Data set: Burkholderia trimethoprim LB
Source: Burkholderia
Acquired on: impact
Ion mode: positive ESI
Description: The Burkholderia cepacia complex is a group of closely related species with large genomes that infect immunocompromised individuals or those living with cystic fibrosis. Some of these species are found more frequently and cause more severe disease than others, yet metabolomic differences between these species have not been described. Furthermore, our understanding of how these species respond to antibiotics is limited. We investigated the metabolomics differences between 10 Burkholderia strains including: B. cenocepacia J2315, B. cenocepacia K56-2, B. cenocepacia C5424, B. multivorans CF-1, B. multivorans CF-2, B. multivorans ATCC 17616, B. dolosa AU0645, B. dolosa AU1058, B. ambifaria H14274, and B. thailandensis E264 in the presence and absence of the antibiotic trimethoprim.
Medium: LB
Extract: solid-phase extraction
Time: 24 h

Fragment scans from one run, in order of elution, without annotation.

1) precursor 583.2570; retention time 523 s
245.1147 64
251.1181 57
280.1456 84
304.1198 107
343.1290 45
402.1825 100
403.1855 35
568.2317 55
581.2775 94
583.2551 999

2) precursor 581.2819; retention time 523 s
251.1174 212
280.1452 410
304.1184 531
319.1282 282
402.1832 481
581.2772 999

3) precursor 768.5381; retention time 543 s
376.2612 999
377.2645 211
378.2678 25
393.2868 367
394.2890 83
395.2347 26
398.2431 488
582.8583 24

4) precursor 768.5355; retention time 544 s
376.2610 999
377.2643 224
393.2869 360
394.2895 92
398.2431 548
582.8568 28

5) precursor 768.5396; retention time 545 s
376.2613 999
377.2643 209
378.2682 25
393.2875 350
394.2905 94
398.2433 514

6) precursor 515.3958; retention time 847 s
112.0278 330
131.0022 107
223.0499 202
231.1429 390
295.1939 142
350.2570 999
350.7587 393
351.2599 106
387.2411 144
515.3936 398

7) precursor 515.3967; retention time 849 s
112.0278 298
131.0017 152
223.0495 215
231.1431 404
295.1945 155
313.2053 98
350.2576 999
350.7592 435
387.2430 174
515.3950 366

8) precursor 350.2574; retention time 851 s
112.0281 166
131.0014 326
223.0487 78
231.1440 159
239.2369 167
295.1945 174
313.2057 176
313.2745 199
331.2144 113
350.2569 999

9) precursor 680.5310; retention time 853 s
115.0863 370
231.1426 93
350.2577 378
350.7596 152
351.3004 98
353.2658 999
354.2699 167
369.3110 92
515.3952 215
515.8967 140

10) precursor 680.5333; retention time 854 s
115.0862 474
350.2578 362
350.7603 173
351.3011 147
352.2860 97
353.2659 999
354.2699 178
369.3112 118
515.3942 200
515.8974 132

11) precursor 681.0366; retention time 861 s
115.0865 171
231.1434 42
350.2578 195
350.7595 87
351.3006 51
353.2662 999
354.2699 98
369.3107 44
515.3951 92
515.8965 64

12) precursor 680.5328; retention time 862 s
115.0861 349
231.1430 77
350.2578 414
350.7596 197
351.3005 118
353.2657 999
354.2695 172
369.3098 98
515.3946 197
515.8959 124

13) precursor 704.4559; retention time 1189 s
563.5040 115
704.4539 999

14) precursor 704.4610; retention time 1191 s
563.4996 115
704.4547 999

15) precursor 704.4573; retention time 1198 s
563.5018 100
704.4548 999
